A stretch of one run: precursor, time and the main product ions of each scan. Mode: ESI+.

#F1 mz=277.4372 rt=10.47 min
MZ & Relative \\
107.060 & 48 \\
121.091 & 34 \\
135.114 & 35 \\
147.063 & 54 \\
149.062 & 44 \\
159.051 & 19 \\
161.095 & 34 \\
162.091 & 19 \\
163.096 & 31 \\
165.060 & 41 \\
171.059 & 29 \\
175.133 & 45 \\
177.038 & 20 \\
179.059 & 39 \\
184.970 & 19 \\
189.093 & 23 \\
199.024 & 21 \\
221.024 & 23 \\
231.090 & 56 \\
241.142 & 55 \\
259.177 & 100 \\
260.092 & 25 \\

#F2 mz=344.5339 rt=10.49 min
MZ & Relative \\
102.051 & 57 \\
120.041 & 100 \\
181.057 & 8 \\
188.022 & 5 \\
244.891 & 13 \\
245.089 & 7 \\
251.086 & 6 \\
253.932 & 7 \\
271.002 & 12 \\
274.026 & 10 \\
283.209 & 11 \\
285.178 & 6 \\
293.152 & 10 \\
300.272 & 89 \\
309.102 & 9 \\
311.064 & 7 \\
314.022 & 10 \\
321.305 & 6 \\
325.076 & 7 \\
325.319 & 7 \\
326.116 & 7 \\
327.056 & 10 \\

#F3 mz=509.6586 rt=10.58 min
MZ & Relative \\
375.289 & 25 \\
376.291 & 7 \\
377.259 & 100 \\
378.239 & 30 \\

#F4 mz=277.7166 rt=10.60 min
MZ & Relative \\
107.072 & 20 \\
121.118 & 32 \\
135.070 & 48 \\
147.119 & 32 \\
149.047 & 100 \\
161.065 & 30 \\
163.115 & 46 \\
173.070 & 24 \\
175.060 & 31 \\
185.063 & 19 \\
193.075 & 13 \\
195.093 & 14 \\
199.096 & 13 \\
204.843 & 15 \\
207.166 & 22 \\
217.071 & 13 \\
219.904 & 14 \\
221.112 & 26 \\
231.171 & 31 \\
235.127 & 29 \\
241.064 & 53 \\
259.123 & 61 \\

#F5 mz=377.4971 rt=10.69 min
MZ & Relative \\
106.949 & 10 \\
129.036 & 11 \\
142.044 & 14 \\
143.036 & 10 \\
149.096 & 11 \\
157.002 & 95 \\
159.047 & 85 \\
160.047 & 12 \\
171.074 & 100 \\
172.024 & 28 \\
183.078 & 26 \\
185.009 & 13 \\
195.023 & 10 \\
197.077 & 50 \\
209.095 & 13 \\
211.073 & 11 \\
225.089 & 16 \\
237.064 & 14 \\
251.098 & 37 \\
253.079 & 63 \\
293.105 & 25 \\
296.250 & 12 \\

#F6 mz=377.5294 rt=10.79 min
MZ & Relative \\
142.000 & 13 \\
156.053 & 9 \\
157.043 & 91 \\
159.066 & 100 \\
160.062 & 12 \\
171.083 & 95 \\
172.076 & 12 \\
183.009 & 18 \\
197.071 & 38 \\
211.036 & 17 \\
223.137 & 15 \\
225.105 & 12 \\
251.072 & 43 \\
252.159 & 17 \\
253.150 & 69 \\
254.161 & 17 \\
279.157 & 10 \\
289.088 & 10 \\
293.142 & 46 \\
358.223 & 17 \\
359.067 & 15 \\
360.344 & 11 \\

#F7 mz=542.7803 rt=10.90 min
MZ & Relative \\
267.132 & 4 \\
269.113 & 5 \\
365.270 & 14 \\
391.271 & 3 \\
393.248 & 100 \\
409.236 & 21 \\
410.261 & 5 \\
411.237 & 23 \\
524.170 & 4 \\
526.209 & 7 \\

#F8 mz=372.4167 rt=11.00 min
MZ & Relative \\
116.083 & 8 \\
283.232 & 100 \\
284.190 & 16 \\
300.251 & 5 \\
310.247 & 14 \\
353.248 & 4 \\
354.253 & 16 \\
355.297 & 4 \\

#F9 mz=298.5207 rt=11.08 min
MZ & Relative \\
125.052 & 15 \\
129.019 & 37 \\
135.052 & 18 \\
143.085 & 28 \\
179.991 & 27 \\
181.022 & 26 \\
207.021 & 17 \\
212.053 & 16 \\
246.053 & 16 \\
268.268 & 22 \\
269.221 & 42 \\
278.109 & 83 \\
279.135 & 100 \\
279.901 & 70 \\
280.024 & 24 \\
280.190 & 11 \\
281.170 & 62 \\
294.241 & 13 \\
296.241 & 40 \\

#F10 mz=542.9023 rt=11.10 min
MZ & Relative \\
239.092 & 17 \\
248.053 & 8 \\
249.092 & 8 \\
257.216 & 10 \\
267.113 & 64 \\
268.136 & 14 \\
269.099 & 10 \\
283.159 & 10 \\
285.124 & 98 \\
286.112 & 21 \\
287.120 & 15 \\
375.230 & 9 \\
377.243 & 28 \\
381.270 & 11 \\
391.261 & 26 \\
393.261 & 26 \\
409.232 & 100 \\
410.258 & 32 \\
411.235 & 25 \\
418.149 & 12 \\
524.205 & 19 \\
526.241 & 17 \\

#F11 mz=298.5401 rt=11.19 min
MZ & Relative \\
113.049 & 4 \\
169.053 & 17 \\
171.803 & 29 \\
179.983 & 100 \\
193.147 & 10 \\
218.249 & 26 \\
227.116 & 33 \\
238.115 & 95 \\
252.741 & 22 \\
270.233 & 84 \\
279.003 & 34 \\
280.241 & 34 \\
280.807 & 20 \\

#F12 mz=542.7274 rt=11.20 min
MZ & Relative \\
170.956 & 9 \\
213.124 & 8 \\
239.119 & 22 \\
240.065 & 9 \\
257.178 & 14 \\
267.136 & 64 \\
268.088 & 19 \\
285.080 & 100 \\
286.075 & 21 \\
287.014 & 9 \\
373.167 & 9 \\
381.235 & 19 \\
391.279 & 24 \\
393.231 & 19 \\
400.101 & 8 \\
409.220 & 68 \\
410.234 & 27 \\
418.054 & 41 \\
419.060 & 11 \\
427.284 & 15 \\
524.283 & 19 \\
526.362 & 11 \\

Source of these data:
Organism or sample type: Fungi
MS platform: amaZon X
Study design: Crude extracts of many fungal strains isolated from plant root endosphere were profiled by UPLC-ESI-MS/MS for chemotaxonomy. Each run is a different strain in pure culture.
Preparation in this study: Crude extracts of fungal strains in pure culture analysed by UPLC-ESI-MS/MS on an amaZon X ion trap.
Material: crude extract of pure fungal culture
Method: UPLC-ESI-MS/MS, amaZon X
Setting: root endosphere isolate
Title: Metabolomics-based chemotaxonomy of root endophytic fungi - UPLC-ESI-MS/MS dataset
